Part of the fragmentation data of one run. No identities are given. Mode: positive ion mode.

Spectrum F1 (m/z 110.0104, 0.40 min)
89.0380:86 90.0131:100 91.0120:99 96.9500:93 98.9638:54 100.0192:77 101.0163:72 101.9600:76

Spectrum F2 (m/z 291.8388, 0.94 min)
120.0875:27 131.0830:46 132.1037:48 139.1291:28 159.0793:98 169.1166:27 201.1291:48 203.1505:30 219.1406:35 243.1637:35 269.1535:33 272.1634:37 273.1656:33 283.1660:40 285.8472:28 289.1623:28 290.1773:100 291.8404:56

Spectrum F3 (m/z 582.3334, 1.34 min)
129.1074:24 154.0152:15 179.0270:14 183.0250:16 229.1180:19 244.1355:15 339.2236:18 352.1550:14 393.0745:15 402.9946:16 458.6996:15 498.2162:18 508.1789:18 510.3064:16 517.1587:15 579.3384:15 580.1621:15 582.3372:100

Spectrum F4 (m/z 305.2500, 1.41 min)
136.0797:25 141.1091:30 145.1003:46 146.0614:24 159.1168:25 169.8649:29 173.0952:55 175.1206:26 214.1687:25 217.1338:27 245.1311:51 273.0735:30 274.2844:26 277.1444:28 283.3173:28 286.1499:30 294.2066:37 305.2517:100

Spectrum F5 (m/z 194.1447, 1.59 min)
112.0910:35 117.0361:40 118.0928:33 133.9765:32 140.0832:36 150.0643:31 151.1065:32 157.9723:40 164.1360:32 166.0834:32 166.9483:33 170.9762:31 171.1375:39 175.1048:49 184.0732:33 186.1352:36 190.8016:42 194.1423:100

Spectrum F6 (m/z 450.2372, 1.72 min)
147.0800:16 187.1079:16 193.1385:19 222.0414:16 226.1233:21 241.0870:17 243.1358:18 244.1323:18 246.1003:18 290.8456:17 322.1809:23 344.1539:16 405.2180:27 425.2090:19 446.8833:18 448.2267:24 448.2955:19 450.2401:100

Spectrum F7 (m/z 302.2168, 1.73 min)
79.9672:44 145.0991:46 146.0710:46 187.1194:53 189.1266:60 197.1281:46 199.1845:70 228.1816:63 229.1331:46 259.0594:51 261.1237:50 262.0838:46 285.1448:46 295.1698:78 296.1510:47 299.7145:47 300.1003:100 302.2148:73

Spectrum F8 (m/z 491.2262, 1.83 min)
199.0793:14 213.1230:13 229.1607:100 230.1643:23 257.1422:12 261.1261:25 262.1288:13 263.0757:24 364.1849:13 374.1820:13 376.1611:13 387.6868:13 427.2251:12 451.0513:12 467.2458:12 489.2361:18 489.2960:13 491.2255:30

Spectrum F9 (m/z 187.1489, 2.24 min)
94.9317:6 104.0716:5 112.0805:5 112.1143:5 115.9670:5 116.9608:6 129.1072:31 130.1073:10 131.0915:5 132.1083:9 133.9765:5 140.1113:10 145.9590:7 157.1381:17 164.1449:6 177.0843:6 185.1329:95 187.1492:100

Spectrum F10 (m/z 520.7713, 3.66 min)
127.0962:16 215.1603:17 221.0555:16 241.1395:16 381.2325:15 382.1301:16 408.1859:17 411.2415:17 421.1893:16 450.2406:16 457.7798:16 464.2306:31 464.7298:17 495.8172:17 505.9305:17 512.1187:16 518.3245:17 520.7695:100

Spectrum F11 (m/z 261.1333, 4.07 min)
114.0686:77 137.0349:72 140.0855:91 158.1999:33 171.0777:100 172.0755:99 177.1081:67 180.9589:87 209.0888:97 217.2221:96 218.8815:35 221.1206:77 223.1155:59 246.0629:77 255.7789:90 259.1074:51

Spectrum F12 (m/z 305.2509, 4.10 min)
168.0810:72 189.0446:72 198.1235:81 207.0575:75 229.0819:100 240.2292:54 246.0816:97 252.7975:87 283.0896:88 286.2238:78 286.2878:64 287.1635:63 287.9594:75 301.9810:43 302.1504:96 303.1565:70 303.2162:73

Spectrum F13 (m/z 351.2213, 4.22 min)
99.0449:7 174.0693:8 183.1138:7 229.0728:8 244.1447:10 251.0959:8 255.9411:9 260.1682:9 268.1428:7 287.1264:8 288.1957:7 295.2036:7 295.3540:9 305.0719:9 319.1935:8 331.2086:7 349.1962:45 351.2235:100

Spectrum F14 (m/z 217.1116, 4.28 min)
103.0171:17 114.9668:14 122.0901:13 131.0892:11 143.0079:15 144.0038:18 158.0898:18 158.9715:19 168.0887:12 190.8015:15 217.1101:100

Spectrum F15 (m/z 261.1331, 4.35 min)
121.0325:81 137.9211:74 162.1848:100 173.0108:84 196.1074:81 201.1783:88 203.1806:88 218.9109:93 219.9244:59 220.0158:81 221.1222:68 225.0508:76 230.8493:64 237.0798:73 239.9580:77 241.1704:97 258.2564:80 259.1225:82

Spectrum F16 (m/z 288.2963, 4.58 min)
85.0157:7 157.9773:6 160.1471:6 169.1269:6 186.1379:6 201.0514:5 205.1330:6 211.1415:7 223.1690:7 227.0664:6 228.1586:7 231.0821:6 237.0890:7 239.0654:6 269.1501:7 269.2024:6 286.2440:8 288.2960:100

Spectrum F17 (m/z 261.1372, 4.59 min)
113.9836:6 130.9799:8 179.0776:5 182.1220:4 185.0297:8 192.1612:11 192.9947:7 216.0189:7 219.9775:8 220.0365:6 223.0383:6 225.1493:7 228.1376:9 237.0247:8 242.0824:4 259.1138:9 261.1364:100

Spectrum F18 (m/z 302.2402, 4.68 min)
148.9432:73 158.0923:70 181.0580:100 183.1272:100 217.0843:84 220.8900:95 240.1522:95 240.2354:86 245.0842:100 247.2499:92 258.1638:87 260.0591:87 278.0789:98 280.0259:87 283.1816:98 284.1883:87 299.1913:75 300.1898:75

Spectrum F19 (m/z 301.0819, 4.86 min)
168.0475:58 200.9020:64 226.0335:73 227.1383:61 234.0942:69 239.2438:74 241.1735:56 256.2053:58 256.2691:100 259.0562:67 265.1289:61 279.1678:56 283.1891:80 283.2637:60 285.0540:65 285.2858:55 289.7883:61 301.0820:72

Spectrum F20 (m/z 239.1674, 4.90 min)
106.0695:13 111.0406:13 111.0846:14 123.0833:14 129.1042:14 133.0885:14 151.9928:17 157.8823:15 161.1454:14 163.1538:17 168.1145:14 171.8381:16 181.0660:15 184.9972:13 193.1605:14 235.0537:15 237.1165:13 239.1678:100

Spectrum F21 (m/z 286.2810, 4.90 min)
97.0675:39 115.0521:51 116.0784:50 122.1055:42 125.0995:47 136.1261:61 152.8203:47 192.1915:45 207.1491:62 234.0820:55 238.2572:42 243.0582:41 247.0716:39 247.2405:56 268.2701:83 269.2756:95 280.0492:55 286.2776:100

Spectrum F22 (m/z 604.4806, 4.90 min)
179.0563:22 195.0559:21 252.9968:22 287.1432:23 321.2175:100 331.2159:25 339.2272:51 340.2272:25 348.6701:30 357.2405:58 417.2326:21 443.8736:24 453.2674:23 466.2918:25 509.9424:21 578.1182:26 601.9254:31 604.4759:69

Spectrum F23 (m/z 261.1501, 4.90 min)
105.0784:97 107.0880:82 113.9942:85 135.1162:87 180.9482:75 203.0786:81 213.0823:82 221.0733:93 230.0703:100 235.9022:75 239.8902:78 241.1117:83 242.1846:78 243.0613:96 245.1278:89 253.1676:86 255.1272:72 259.1601:72

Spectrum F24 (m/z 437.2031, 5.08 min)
129.0974:7 295.1831:9 298.1635:7 316.1979:6 333.1771:7 335.1846:7 339.2352:8 342.0796:7 343.2172:6 372.9595:7 378.1953:17 379.1925:8 396.2079:8 403.6656:6 417.0864:6 420.1058:9 435.2242:7 437.2033:100

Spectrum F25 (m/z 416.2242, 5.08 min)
75.0697:18 119.0895:100 120.0906:16 135.0848:33 156.9864:17 185.0162:19 199.0036:22 237.1227:19 281.1353:27 320.1537:21 333.2206:18 339.1857:27 342.0538:18 355.2035:16 379.1654:20 379.2468:16 414.2979:18 416.2184:26

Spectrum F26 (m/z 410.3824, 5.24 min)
153.0540:7 183.0358:6 191.0489:6 232.2233:7 270.1953:7 338.3496:14 339.2267:9 340.2272:9 346.0715:6 347.1824:6 350.3433:8 357.2463:6 371.1793:7 376.3305:20 387.6945:7 393.3576:27 408.2191:6 410.3825:100

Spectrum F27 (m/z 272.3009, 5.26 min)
123.0833:13 143.0150:4 145.0176:10 159.0240:9 166.9894:7 167.0408:6 189.9179:8 191.1864:11 223.0145:8 226.2220:10 248.2360:11 272.3016:100

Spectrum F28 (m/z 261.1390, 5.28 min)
122.0813:12 143.9824:10 176.0430:10 190.0989:14 200.1303:7 203.0701:7 207.0203:13 216.0569:10 223.1007:12 242.1227:12 244.8943:13 254.7715:7 259.1239:28 261.1378:100

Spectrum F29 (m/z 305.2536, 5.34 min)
121.1097:58 140.0055:62 151.0087:60 166.0911:59 168.0861:53 191.0984:48 212.9458:52 242.0793:52 244.0764:48 257.2282:50 259.0850:53 260.2419:53 265.9035:51 267.1049:60 270.2444:57 303.1558:100 303.7186:55 305.2572:99

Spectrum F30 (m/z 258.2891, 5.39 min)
149.0475:54 154.0201:66 199.9277:76 213.1752:84 217.0901:100 218.8726:96 219.1317:61 223.0620:60 224.0672:60 228.1826:73 232.2142:98 234.9409:66 236.9787:75 239.2099:78 241.1580:81 252.7817:71 256.2044:76 258.2852:57

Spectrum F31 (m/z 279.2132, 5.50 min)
101.1122:6 105.0722:6 111.0888:7 111.1193:7 130.0891:6 133.1073:6 145.1029:6 199.0204:6 219.1810:100 220.1843:30 233.0849:7 233.2277:6 237.1625:6 254.0799:6 277.1409:6 277.1816:8 277.2232:6 279.2106:19

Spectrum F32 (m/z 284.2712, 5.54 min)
98.0262:17 153.1313:17 157.9798:16 163.1564:14 164.1589:15 171.1411:22 191.1836:20 195.1758:15 225.0269:15 227.2097:40 237.1441:16 239.1594:14 247.2475:44 248.2505:28 250.1481:15 265.2574:100 266.2571:15 282.2823:26

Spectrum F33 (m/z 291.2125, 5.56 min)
105.0743:6 127.0827:7 141.0901:5 149.0645:6 170.1346:7 174.1166:5 177.1293:6 191.1094:7 204.9934:8 219.1787:100 220.1848:17 221.1857:6 245.1745:7 251.1405:6 252.0928:6 268.1331:6 268.1689:7 289.1825:7

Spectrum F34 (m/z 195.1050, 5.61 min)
94.9472:18 95.0508:32 96.0571:15 107.1394:16 113.9475:20 123.0842:32 124.0915:19 129.8691:18 130.8661:23 145.0631:17 149.0646:37 151.0331:17 151.0771:15 153.1327:18 154.1065:17 167.0740:100 168.0777:18 179.1494:15

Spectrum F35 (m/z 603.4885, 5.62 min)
121.0922:16 197.1616:20 320.0042:17 321.2166:100 322.2222:32 323.2284:17 335.1950:16 339.2278:52 347.1601:16 357.2343:22 419.2542:17 439.2094:18 503.0624:18 505.5056:19 525.3322:16 571.2950:16 600.0335:20 600.3504:15

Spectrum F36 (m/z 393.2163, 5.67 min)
167.0485:16 200.1471:16 224.9911:17 230.9974:13 241.1364:16 251.1463:13 267.1699:13 278.9353:16 292.9320:14 293.8621:13 307.1738:13 316.0388:14 331.2231:15 350.1944:15 371.1908:14 378.2287:14 391.1739:17 393.2164:100

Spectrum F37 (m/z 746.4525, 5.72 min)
181.0553:21 228.2097:52 402.9946:25 421.1419:22 462.7253:23 482.1174:22 558.8181:22 621.8406:22 624.3777:23 631.5848:24 638.5921:23 720.6455:25 743.4167:23 743.4512:57 743.9637:55 744.4360:35 744.4719:58 746.4537:100

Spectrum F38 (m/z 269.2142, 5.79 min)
98.9832:8 124.9660:7 149.1398:10 175.1548:8 189.7809:7 200.0627:7 207.0203:7 207.2149:9 210.0850:7 243.1419:8 247.8883:9 251.1999:8 252.1402:8 252.2349:7 253.0917:7 254.0165:8 257.7772:7 269.2163:100

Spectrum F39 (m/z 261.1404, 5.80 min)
158.9538:4 177.0631:9 193.9575:5 209.0255:11 215.2478:3 220.9343:8 223.0680:5 223.1007:6 242.1227:5 252.0991:9 254.0957:3 259.1226:12 259.1710:5 261.1382:100

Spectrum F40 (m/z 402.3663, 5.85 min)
91.0537:8 146.0037:8 167.0434:8 281.9630:9 283.2693:59 284.2708:12 321.2241:8 322.2247:9 327.1022:11 339.2226:16 340.2236:8 357.2433:8 360.1839:9 373.8011:9 383.1767:9 386.3134:8 399.6635:10 402.3647:100

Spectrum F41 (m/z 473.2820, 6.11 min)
197.0806:17 212.0123:17 227.2032:32 237.1573:18 264.0515:16 301.1433:32 331.2231:15 350.1833:17 369.1537:16 377.2159:15 405.1415:18 415.1875:19 423.1893:20 440.7823:23 462.3146:15 471.2455:20 471.3044:33 473.2752:100

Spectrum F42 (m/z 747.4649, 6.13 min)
227.2102:11 261.0544:13 339.2492:12 414.9160:11 421.1909:12 432.7019:16 433.9730:12 466.3133:12 467.2758:12 523.1326:15 547.2604:12 563.7517:11 640.1160:16 654.3853:16 663.4066:11 672.1699:11 745.4200:16 747.4629:100

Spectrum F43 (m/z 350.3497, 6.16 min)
123.0082:3 134.1170:3 177.8978:3 185.1650:3 195.1198:4 196.8378:3 229.7446:3 262.1996:3 285.9143:3 302.2490:7 304.2838:3 304.3081:3 309.2129:4 309.8778:3 326.6707:3 339.2258:4 348.2557:5 350.3510:100

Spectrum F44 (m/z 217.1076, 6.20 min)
111.1182:3 113.9878:3 115.0457:3 123.0413:3 124.0450:4 133.9328:3 135.9325:3 150.9793:3 160.9788:3 163.1182:3 163.1563:3 168.1429:3 174.9548:3 187.9523:4 203.1806:3 215.0954:12 215.2587:3 217.1104:100

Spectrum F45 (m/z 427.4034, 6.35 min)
79.9921:38 98.0990:28 236.9389:35 243.1109:37 259.1074:32 262.0805:35 269.2121:31 311.3009:100 312.3037:28 323.2394:30 324.3265:29 325.3273:34 339.2257:45 357.2357:31 379.0957:31 385.2312:29 387.2286:34 420.2893:39

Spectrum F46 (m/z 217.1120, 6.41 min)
81.0719:3 109.1000:4 110.9065:3 111.0637:3 119.9437:2 125.0372:2 146.1022:3 149.0937:2 155.9365:3 163.1151:3 173.8018:3 174.9600:2 188.1350:3 206.9373:4 214.8279:2 215.0903:3 215.1334:5 217.1107:100

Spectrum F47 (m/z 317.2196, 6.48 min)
132.8714:71 135.1647:59 155.0214:61 203.1296:73 221.1147:70 233.0728:65 236.2536:85 241.1673:66 253.1170:70 255.2352:66 262.0837:66 276.1816:66 279.0615:62 279.7697:100 281.2487:71 297.2061:84 315.1872:84 317.2215:75

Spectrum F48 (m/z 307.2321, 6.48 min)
104.1182:8 153.1942:8 207.0747:6 211.8704:7 219.1787:8 224.0166:10 228.0535:7 264.1324:9 273.7970:6 281.0519:10 285.2287:7 287.9020:8 289.2062:8 293.2623:6 294.9390:9 305.1641:100 305.2513:23 305.3116:8

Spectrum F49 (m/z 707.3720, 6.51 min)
250.1072:14 269.0947:12 373.1707:15 421.2312:14 421.2725:12 424.2169:14 501.3108:13 590.7204:14 627.4877:12 641.4501:16 665.3804:12 672.8713:16 678.7555:13 689.0699:14 702.9224:18 703.4259:25 704.4465:16 707.3752:100

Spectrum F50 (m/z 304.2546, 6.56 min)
107.0735:78 111.1224:71 145.0200:65 156.9565:42 164.0850:72 199.1745:72 212.2411:71 219.1022:35 241.1148:75 263.1280:71 265.1548:57 265.2455:35 282.6949:100 285.1816:93 289.2129:48

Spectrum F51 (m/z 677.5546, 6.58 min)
112.0763:14 239.0315:14 263.1409:16 317.2138:16 338.1803:15 347.1861:18 350.2763:100 351.2786:33 399.2183:15 400.0453:19 420.2281:14 456.8228:15 472.9337:16 480.1324:14 570.3208:14 619.2147:17 623.0861:16 624.0795:17

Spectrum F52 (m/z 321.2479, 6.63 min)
91.0556:16 99.0865:13 149.1423:12 169.1243:13 188.1077:17 195.0782:13 224.1446:15 247.2461:22 265.2563:44 266.0819:12 277.1027:31 283.2670:13 292.1938:13 294.9781:12 303.1538:13 313.9878:14 319.2323:70 321.2471:100

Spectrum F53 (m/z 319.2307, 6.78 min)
95.0887:7 121.1053:7 135.9312:8 168.0165:7 181.1596:7 219.1767:17 220.1781:8 223.0620:8 237.1870:6 253.1328:7 265.2131:7 269.0522:9 270.1201:7 277.1741:7 279.2144:7 308.8493:11 317.2158:8 319.2315:100

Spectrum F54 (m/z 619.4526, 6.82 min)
145.1038:14 146.0253:14 149.1447:12 168.8735:14 188.9625:14 269.0914:14 319.2113:14 324.1877:14 336.2008:12 339.1283:13 353.2008:14 357.2343:13 373.0824:12 540.0768:14 576.6938:14 604.1574:13 617.4027:12 619.4493:100

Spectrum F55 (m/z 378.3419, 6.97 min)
122.0593:11 124.0893:9 124.9749:10 183.1838:10 199.0344:10 205.1102:9 215.1807:8 255.1027:10 278.2314:9 283.1264:10 290.1845:9 293.2180:8 298.2562:10 321.1581:10 337.1898:9 338.3449:9 376.1929:11 378.3419:100

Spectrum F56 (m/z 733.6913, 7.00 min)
134.9082:9 156.0011:10 169.8960:10 211.1501:10 217.9350:10 249.1613:12 283.9402:12 297.9746:9 342.2304:11 353.1484:10 376.3318:9 378.3429:100 379.3441:17 381.3062:9 404.9133:10 450.1688:9 731.4612:10 731.6003:10

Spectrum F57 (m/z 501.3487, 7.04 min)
175.9163:17 213.0590:16 306.9054:15 317.2456:14 365.1191:16 381.2402:14 417.7568:15 420.2648:16 439.1719:16 440.1060:15 444.2592:14 448.1581:15 454.7845:16 458.0715:15 476.1790:17 493.3534:13 499.2957:14 501.3494:100

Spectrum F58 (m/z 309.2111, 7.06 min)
93.0728:11 111.0888:11 124.0428:10 125.1017:8 139.0376:9 154.9817:8 192.2190:11 216.8675:7 221.1519:9 240.9110:11 247.0560:10 250.1827:8 275.9371:9 290.1574:8 306.1637:10 307.1710:7 307.2257:9 309.2122:100

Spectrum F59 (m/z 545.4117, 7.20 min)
159.9810:9 161.0999:10 199.1747:10 227.0933:10 234.0667:9 248.1482:9 250.1890:10 283.2737:10 355.2896:9 361.2567:10 381.0072:11 381.1878:9 412.7675:10 463.2003:11 483.1748:9 508.8156:11 543.1133:9 545.4112:100

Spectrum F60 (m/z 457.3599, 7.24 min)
102.9868:12 117.0727:10 158.0773:9 171.1245:12 212.1658:9 220.1663:11 236.0427:9 258.1637:11 269.2904:11 291.2256:9 295.0771:13 313.2727:10 317.0190:10 321.2507:10 410.3908:11 414.2397:12 441.3294:9 457.3554:100

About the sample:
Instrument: maXis
This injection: a blank or control run
Study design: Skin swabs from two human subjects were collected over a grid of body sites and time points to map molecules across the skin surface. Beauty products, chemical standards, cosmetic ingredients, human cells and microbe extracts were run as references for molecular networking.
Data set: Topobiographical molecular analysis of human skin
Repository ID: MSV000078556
